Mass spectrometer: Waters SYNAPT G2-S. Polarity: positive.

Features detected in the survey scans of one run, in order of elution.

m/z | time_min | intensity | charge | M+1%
793.515 | 5.44 | 1.4e3 | 2 | 73
309.055 | 5.44 | 1.1e3 | - | -
685.965 | 5.44 | 9.0e2 | - | -
628.468 | 5.44 | 8.9e2 | - | -
710.475 | 5.44 | 6.0e2 | - | -
357.954 | 5.44 | 5.9e2 | - | -
322.117 | 5.44 | 5.2e2 | - | -
718.162 | 5.44 | 5.0e2 | - | -
518.013 | 5.44 | 4.8e2 | - | -
292.959 | 5.46 | 2.6e3 | - | -
263.073 | 5.46 | 1.8e3 | - | -
203.052 | 5.46 | 1.8e3 | - | -
185.030 | 5.46 | 1.5e3 | - | -
627.019 | 5.46 | 1.1e3 | - | -
456.965 | 5.46 | 8.5e2 | - | -
532.174 | 5.46 | 7.7e2 | - | -
690.993 | 5.46 | 7.7e2 | - | -
590.996 | 5.46 | 6.7e2 | - | -
472.153 | 5.46 | 6.6e2 | - | -
602.038 | 5.46 | 6.4e2 | - | -
349.036 | 5.46 | 5.7e2 | - | -
807.069 | 5.46 | 4.9e2 | - | -
636.156 | 5.46 | 4.7e2 | - | -
595.040 | 5.46 | 4.6e2 | - | -
538.967 | 5.48 | 2.0e3 | - | -
620.970 | 5.48 | 1.9e3 | 1 | 24
397.057 | 5.48 | 1.6e3 | - | -
643.063 | 5.48 | 1.5e3 | - | -
370.050 | 5.48 | 1.5e3 | - | -
276.093 | 5.48 | 1.3e3 | - | -
545.017 | 5.48 | 1.2e3 | - | -
248.148 | 5.48 | 1.2e3 | - | -
379.120 | 5.48 | 1.2e3 | - | -
119.008 | 5.48 | 1.1e3 | - | -
463.014 | 5.48 | 1.1e3 | - | -
366.975 | 5.48 | 9.3e2 | - | -
374.963 | 5.48 | 8.4e2 | - | -
481.151 | 5.48 | 7.7e2 | - | -
205.056 | 5.48 | 7.3e2 | - | -
523.034 | 5.48 | 7.2e2 | - | -
666.034 | 5.48 | 7.1e2 | - | -
508.994 | 5.48 | 6.7e2 | - | -
317.108 | 5.48 | 6.3e2 | - | -
291.092 | 5.48 | 6.3e2 | - | -
449.981 | 5.48 | 5.8e2 | - | -
221.052 | 5.48 | 5.4e2 | - | -
202.057 | 5.48 | 5.3e2 | - | -
583.044 | 5.48 | 4.8e2 | - | -
467.162 | 5.50 | 2.1e3 | - | -
338.020 | 5.50 | 1.3e3 | - | -
561.061 | 5.50 | 1.1e3 | - | -
315.054 | 5.50 | 1.0e3 | - | -
489.145 | 5.50 | 1.0e3 | - | -
502.024 | 5.50 | 9.5e2 | - | -
584.028 | 5.50 | 9.0e2 | - | -
348.069 | 5.50 | 8.8e2 | - | -
593.328 | 5.50 | 7.9e2 | 1 | 62
239.139 | 5.50 | 6.5e2 | - | -
511.040 | 5.50 | 5.5e2 | - | -
174.014 | 5.51 | 2.0e3 | - | -
141.066 | 5.51 | 1.7e3 | - | -
277.998 | 5.51 | 1.3e3 | - | -
195.996 | 5.51 | 1.1e3 | - | -
248.098 | 5.51 | 9.1e2 | - | -
136.940 | 5.51 | 6.3e2 | - | -
256.017 | 5.51 | 6.1e2 | - | -
307.065 | 5.51 | 5.6e2 | - | -
509.002 | 5.51 | 5.3e2 | - | -
202.068 | 5.51 | 4.8e2 | - | -
219.035 | 5.53 | 1.9e3 | - | -
180.990 | 5.53 | 1.9e3 | - | -
251.137 | 5.53 | 1.7e3 | - | -
331.123 | 5.53 | 1.2e3 | - | -
158.019 | 5.53 | 1.1e3 | - | -
309.143 | 5.53 | 9.1e2 | - | -
162.013 | 5.53 | 8.4e2 | - | -
274.026 | 5.53 | 8.3e2 | - | -
116.992 | 5.53 | 7.9e2 | - | -
252.028 | 5.53 | 7.9e2 | - | -
262.993 | 5.53 | 7.3e2 | - | -
356.030 | 5.53 | 7.2e2 | - | -
433.143 | 5.53 | 6.7e2 | - | -
194.043 | 5.53 | 5.4e2 | - | -
267.132 | 5.53 | 4.8e2 | - | -
144.928 | 5.53 | 4.7e2 | - | -
249.025 | 5.55 | 1.8e3 | - | -
218.051 | 5.55 | 9.8e2 | - | -
233.065 | 5.55 | 9.1e2 | - | -
207.999 | 5.55 | 7.4e2 | - | -
268.300 | 5.55 | 6.4e2 | - | -
235.009 | 5.55 | 6.2e2 | - | -
287.159 | 5.55 | 4.8e2 | - | -
196.964 | 5.55 | 4.7e2 | - | -
242.051 | 5.56 | 1.8e3 | 1 | 11
325.140 | 5.56 | 1.7e3 | 1 | 28
369.103 | 5.56 | 1.1e3 | - | -
347.121 | 5.56 | 9.2e2 | - | -
114.055 | 5.56 | 5.5e2 | - | -
174.088 | 5.58 | 1.1e3 | - | -
331.040 | 5.58 | 9.7e2 | - | -
166.084 | 5.58 | 7.8e2 | - | -
258.025 | 5.58 | 6.1e2 | - | -
226.116 | 5.60 | 1.6e3 | - | -
190.045 | 5.60 | 5.6e2 | - | -
515.537 | 5.60 | 4.9e2 | - | -
276.144 | 5.60 | 4.9e2 | - | -
220.069 | 5.62 | 8.8e2 | - | -
242.091 | 5.62 | 8.2e2 | - | -
263.136 | 5.62 | 8.0e2 | - | -
266.175 | 5.62 | 6.9e2 | - | -
139.123 | 5.62 | 6.6e2 | - | -
144.047 | 5.62 | 6.6e2 | - | -
779.153 | 5.62 | 6.5e2 | - | -
780.148 | 5.62 | 6.0e2 | - | -
781.147 | 5.62 | 5.9e2 | 1 | 57
433.119 | 5.62 | 5.1e2 | - | -
264.999 | 5.62 | 5.0e2 | - | -
245.149 | 5.62 | 4.9e2 | - | -
317.122 | 5.62 | 4.7e2 | - | -
182.057 | 5.62 | 4.6e2 | - | -
255.065 | 5.63 | 1.1e3 | - | -
337.089 | 5.63 | 1.1e3 | - | -
227.127 | 5.63 | 7.7e2 | - | -
267.110 | 5.63 | 6.8e2 | - | -
209.117 | 5.63 | 6.5e2 | - | -
779.146 | 5.63 | 6.4e2 | - | -
258.132 | 5.63 | 5.7e2 | - | -
411.137 | 5.63 | 5.6e2 | - | -
191.106 | 5.63 | 5.3e2 | - | -
274.106 | 5.63 | 5.0e2 | - | -
292.163 | 5.63 | 4.6e2 | - | -
255.134 | 5.65 | 2.4e3 | 1 | 17
431.097 | 5.65 | 1.2e3 | - | -
427.136 | 5.65 | 1.1e3 | 1 | 23
219.036 | 5.65 | 9.1e2 | - | -
227.102 | 5.65 | 6.0e2 | - | -
176.128 | 5.65 | 4.6e2 | - | -
293.063 | 5.68 | 2.0e3 | - | -
236.149 | 5.68 | 6.2e2 | - | -
760.213 | 5.68 | 5.1e2 | - | -
174.123 | 5.68 | 4.7e2 | - | -
157.061 | 5.70 | 1.9e3 | - | -
111.055 | 5.70 | 1.4e3 | - | -
378.983 | 5.70 | 1.3e3 | - | -
164.995 | 5.70 | 6.8e2 | - | -
671.079 | 5.70 | 5.7e2 | - | -
199.022 | 5.70 | 5.1e2 | - | -
221.003 | 5.70 | 4.6e2 | - | -
341.028 | 5.71 | 2.1e3 | 1 | 22
141.066 | 5.71 | 1.4e3 | - | -
262.038 | 5.71 | 1.4e3 | - | -
201.073 | 5.71 | 1.1e3 | - | -
186.087 | 5.71 | 1.1e3 | - | -
136.076 | 5.71 | 7.8e2 | - | -
349.117 | 5.71 | 5.4e2 | - | -
216.032 | 5.73 | 1.8e3 | - | -
203.019 | 5.73 | 5.8e2 | - | -
187.045 | 5.75 | 1.3e3 | - | -
373.273 | 5.75 | 1.3e3 | - | -
209.128 | 5.75 | 9.7e2 | - | -
183.074 | 5.75 | 8.2e2 | - | -
307.138 | 5.75 | 7.8e2 | - | -
333.141 | 5.75 | 7.4e2 | - | -
323.111 | 5.75 | 5.6e2 | - | -
132.102 | 5.76 | 1.4e3 | - | -
146.118 | 5.76 | 9.9e2 | - | -
305.304 | 5.76 | 7.0e2 | - | -
609.303 | 5.76 | 5.8e2 | - | -
294.180 | 5.76 | 5.7e2 | - | -
743.338 | 5.76 | 4.7e2 | - | -
705.381 | 5.78 | 2.4e3 | 1 | 39
254.111 | 5.78 | 1.8e3 | - | -
240.096 | 5.78 | 1.7e3 | - | -
221.129 | 5.78 | 1.1e3 | 1 | 18
128.070 | 5.78 | 6.9e2 | - | -
270.084 | 5.78 | 6.3e2 | - | -
256.071 | 5.78 | 5.7e2 | - | -
277.154 | 5.80 | 1.5e3 | - | -
146.081 | 5.80 | 1.2e3 | - | -
269.112 | 5.80 | 9.3e2 | - | -
348.994 | 5.80 | 5.8e2 | - | -
610.186 | 5.80 | 5.6e2 | - | -
100.076 | 5.82 | 8.6e2 | - | -
758.229 | 5.82 | 6.1e2 | - | -
187.107 | 5.83 | 5.7e2 | - | -
315.104 | 5.83 | 5.4e2 | - | -
249.025 | 5.85 | 1.2e3 | - | -
279.170 | 5.85 | 1.1e3 | - | -
253.129 | 5.85 | 1.1e3 | - | -
227.043 | 5.85 | 9.8e2 | - | -
194.043 | 5.85 | 7.5e2 | - | -
195.113 | 5.85 | 6.6e2 | - | -
264.999 | 5.85 | 5.8e2 | - | -
459.475 | 5.85 | 5.1e2 | - | -
214.119 | 5.85 | 4.7e2 | - | -
293.122 | 5.87 | 2.6e3 | - | -
331.077 | 5.87 | 5.6e2 | - | -
152.082 | 5.88 | 2.0e3 | - | -
166.097 | 5.88 | 1.1e3 | - | -
180.077 | 5.88 | 1.1e3 | 1 | 15
220.070 | 5.88 | 1.0e3 | - | -
156.077 | 5.90 | 1.5e3 | - | -
486.503 | 5.90 | 7.8e2 | - | -
240.054 | 5.92 | 1.3e3 | - | -
307.100 | 5.92 | 7.1e2 | - | -
475.111 | 5.92 | 5.3e2 | - | -
181.037 | 5.95 | 1.1e3 | - | -
290.123 | 5.95 | 7.6e2 | - | -
125.071 | 5.95 | 6.9e2 | - | -
381.173 | 5.95 | 6.6e2 | - | -
343.063 | 5.96 | 1.3e3 | 1 | 19
252.160 | 5.96 | 9.2e2 | - | -
196.097 | 5.96 | 8.0e2 | - | -
282.181 | 5.96 | 7.4e2 | - | -
833.238 | 5.96 | 6.9e2 | 1 | 61
284.331 | 5.96 | 6.6e2 | - | -
397.148 | 5.96 | 5.5e2 | 1 | 35
283.140 | 5.98 | 2.6e3 | 1 | 14
153.040 | 5.98 | 2.0e3 | - | -
413.124 | 5.98 | 1.1e3 | - | -
127.050 | 5.98 | 9.5e2 | - | -
307.065 | 5.98 | 8.6e2 | - | -
136.014 | 5.98 | 8.4e2 | - | -
200.103 | 5.98 | 8.1e2 | - | -
303.112 | 5.98 | 7.6e2 | - | -
104.070 | 5.98 | 6.5e2 | - | -
323.038 | 5.98 | 6.4e2 | - | -
238.075 | 6.00 | 1.5e3 | - | -
280.165 | 6.00 | 1.1e3 | - | -
239.139 | 6.00 | 9.9e2 | - | -
120.011 | 6.00 | 8.0e2 | - | -
242.113 | 6.00 | 6.8e2 | - | -
192.069 | 6.00 | 6.8e2 | - | -
224.109 | 6.00 | 5.9e2 | - | -
321.084 | 6.00 | 5.0e2 | - | -
184.037 | 6.02 | 1.4e3 | - | -
758.220 | 6.02 | 1.1e3 | 1 | 73
305.110 | 6.02 | 7.8e2 | - | -
262.128 | 6.02 | 7.7e2 | - | -
323.111 | 6.02 | 7.6e2 | - | -
134.096 | 6.02 | 7.5e2 | - | -
382.050 | 6.02 | 6.9e2 | - | -
245.149 | 6.02 | 5.8e2 | - | -
307.138 | 6.02 | 5.7e2 | - | -
360.068 | 6.03 | 2.3e3 | 1 | 15
376.042 | 6.03 | 1.6e3 | - | -
256.069 | 6.03 | 1.2e3 | - | -
685.203 | 6.03 | 8.6e2 | - | -
269.123 | 6.03 | 7.9e2 | - | -
204.069 | 6.03 | 7.2e2 | - | -
686.199 | 6.03 | 6.8e2 | 1 | 57
398.024 | 6.03 | 5.7e2 | - | -
200.011 | 6.03 | 5.4e2 | - | -
158.118 | 6.03 | 5.4e2 | - | -
159.076 | 6.05 | 7.4e2 | - | -
461.259 | 6.05 | 7.0e2 | - | -
197.054 | 6.05 | 5.8e2 | - | -
275.160 | 6.05 | 5.3e2 | - | -
223.068 | 6.05 | 5.0e2 | - | -
347.070 | 6.05 | 4.6e2 | - | -
155.081 | 6.07 | 1.5e3 | - | -
265.154 | 6.07 | 8.0e2 | - | -
290.150 | 6.07 | 8.0e2 | - | -
832.241 | 6.07 | 7.1e2 | - | -
298.093 | 6.07 | 6.2e2 | - | -
190.119 | 6.08 | 1.9e3 | - | -
265.129 | 6.08 | 4.6e2 | - | -
309.096 | 6.10 | 2.4e3 | 1 | 17
113.023 | 6.12 | 2.4e3 | - | -
311.037 | 6.12 | 1.3e3 | 1 | 16
229.129 | 6.12 | 1.3e3 | - | -
253.129 | 6.12 | 1.1e3 | - | -
173.092 | 6.12 | 1.0e3 | - | -
348.993 | 6.12 | 5.9e2 | - | -
327.011 | 6.12 | 5.5e2 | - | -
162.427 | 6.12 | 4.8e2 | - | -
333.019 | 6.12 | 4.7e2 | - | -
240.269 | 6.14 | 1.0e3 | - | -
346.055 | 6.14 | 5.0e2 | - | -
334.175 | 6.15 | 9.0e2 | 1 | 24
170.033 | 6.15 | 7.2e2 | - | -
335.094 | 6.15 | 6.2e2 | - | -
261.123 | 6.17 | 2.5e3 | - | -
437.155 | 6.17 | 5.2e2 | - | -
114.066 | 6.22 | 1.2e3 | - | -
224.092 | 6.22 | 5.3e2 | - | -
319.134 | 6.23 | 7.9e2 | - | -
335.110 | 6.23 | 4.7e2 | - | -
382.109 | 6.25 | 8.1e2 | - | -
343.063 | 6.25 | 6.7e2 | - | -
134.097 | 6.25 | 6.6e2 | - | -
265.156 | 6.27 | 1.4e3 | - | -
239.139 | 6.27 | 1.0e3 | - | -
143.034 | 6.27 | 1.0e3 | - | -
251.139 | 6.27 | 7.6e2 | 1 | 21
202.070 | 6.27 | 7.2e2 | - | -
145.049 | 6.27 | 5.1e2 | - | -
325.089 | 6.28 | 2.3e3 | - | -
204.069 | 6.28 | 8.3e2 | - | -
269.126 | 6.28 | 5.4e2 | - | -
326.088 | 6.30 | 1.1e3 | - | -
283.140 | 6.30 | 8.3e2 | - | -
154.134 | 6.32 | 6.8e2 | - | -
323.216 | 6.32 | 5.4e2 | - | -
173.092 | 6.34 | 8.8e2 | - | -
461.261 | 6.34 | 8.7e2 | - | -
198.124 | 6.34 | 8.6e2 | - | -
298.092 | 6.34 | 8.2e2 | - | -
323.219 | 6.34 | 6.6e2 | - | -
592.296 | 6.35 | 1.6e3 | - | -
136.048 | 6.35 | 9.4e2 | - | -
115.050 | 6.35 | 5.8e2 | - | -
263.146 | 6.37 | 1.9e3 | - | -
114.066 | 6.37 | 1.7e3 | - | -
395.096 | 6.37 | 1.0e3 | 1 | 20
133.073 | 6.39 | 8.5e2 | - | -
109.076 | 6.39 | 7.2e2 | - | -
203.140 | 6.39 | 6.8e2 | - | -
100.075 | 6.39 | 5.7e2 | - | -
152.071 | 6.39 | 5.0e2 | - | -
244.129 | 6.40 | 1.2e3 | 1 | 12
310.176 | 6.40 | 7.1e2 | 1 | 22
168.065 | 6.42 | 9.3e2 | - | -
169.036 | 6.42 | 8.9e2 | - | -
264.160 | 6.42 | 8.2e2 | - | -
266.151 | 6.44 | 8.8e2 | - | -
192.121 | 6.44 | 7.7e2 | - | -
515.537 | 6.44 | 5.5e2 | - | -
169.051 | 6.44 | 4.7e2 | - | -
281.100 | 6.46 | 1.1e3 | - | -
238.144 | 6.46 | 6.8e2 | - | -
335.111 | 6.48 | 1.5e3 | - | -
217.155 | 6.48 | 9.4e2 | - | -
265.154 | 6.48 | 9.3e2 | - | -
243.146 | 6.48 | 9.2e2 | - | -
242.151 | 6.48 | 5.6e2 | - | -
273.109 | 6.48 | 5.2e2 | - | -
180.085 | 6.48 | 5.1e2 | - | -
231.159 | 6.48 | 4.6e2 | - | -
382.111 | 6.50 | 1.4e3 | - | -
156.066 | 6.50 | 5.3e2 | - | -
273.181 | 6.50 | 5.2e2 | - | -
283.140 | 6.52 | 9.4e2 | - | -
319.128 | 6.54 | 2.2e3 | 1 | 22
335.101 | 6.54 | 2.0e3 | 1 | 15
180.102 | 6.54 | 1.5e3 | - | -
447.092 | 6.54 | 1.5e3 | - | -
211.144 | 6.54 | 1.4e3 | - | -
271.060 | 6.54 | 8.8e2 | - | -
128.071 | 6.54 | 5.9e2 | - | -
297.761 | 6.54 | 5.4e2 | - | -
297.683 | 6.54 | 4.9e2 | - | -
203.103 | 6.54 | 4.8e2 | - | -
126.055 | 6.55 | 2.4e3 | - | -
298.091 | 6.55 | 9.3e2 | - | -
138.055 | 6.55 | 5.6e2 | - | -
146.081 | 6.55 | 5.4e2 | - | -
297.676 | 6.55 | 5.4e2 | 2 | 53
297.623 | 6.55 | 4.8e2 | - | -
144.114 | 6.57 | 6.3e2 | - | -
297.122 | 6.57 | 5.5e2 | - | -
101.035 | 6.57 | 5.2e2 | - | -
148.097 | 6.57 | 4.7e2 | - | -
167.071 | 6.59 | 8.5e2 | - | -
159.077 | 6.59 | 5.9e2 | - | -
302.154 | 6.60 | 6.0e2 | - | -
378.141 | 6.60 | 4.7e2 | - | -
344.207 | 6.62 | 2.0e3 | 1 | 31
228.069 | 6.62 | 8.5e2 | 1 | 22
112.076 | 6.62 | 6.0e2 | - | -
104.071 | 6.64 | 2.5e3 | 1 | 10
111.056 | 6.64 | 1.3e3 | - | -
245.113 | 6.66 | 8.7e2 | - | -
346.222 | 6.67 | 2.0e3 | - | -
175.108 | 6.67 | 1.0e3 | - | -
310.177 | 6.67 | 9.3e2 | - | -
335.074 | 6.67 | 9.2e2 | - | -
448.061 | 6.67 | 8.8e2 | - | -
332.134 | 6.67 | 8.7e2 | - | -
203.053 | 6.67 | 5.5e2 | - | -
273.109 | 6.69 | 1.9e3 | - | -
141.066 | 6.69 | 1.3e3 | - | -
273.181 | 6.69 | 1.3e3 | - | -
316.212 | 6.69 | 1.3e3 | - | -
315.166 | 6.69 | 9.1e2 | - | -
432.088 | 6.69 | 7.0e2 | - | -
342.192 | 6.69 | 5.6e2 | - | -
143.081 | 6.69 | 5.3e2 | - | -
296.160 | 6.69 | 5.2e2 | - | -
138.092 | 6.69 | 4.6e2 | - | -
295.165 | 6.71 | 2.2e3 | - | -
163.060 | 6.71 | 2.2e3 | - | -
367.149 | 6.71 | 2.2e3 | 1 | 22
130.098 | 6.71 | 1.9e3 | - | -
286.177 | 6.71 | 1.2e3 | - | -
180.087 | 6.71 | 7.8e2 | - | -
216.124 | 6.71 | 7.4e2 | - | -
834.238 | 6.71 | 7.2e2 | - | -
132.066 | 6.71 | 6.9e2 | - | -
109.029 | 6.71 | 6.0e2 | - | -
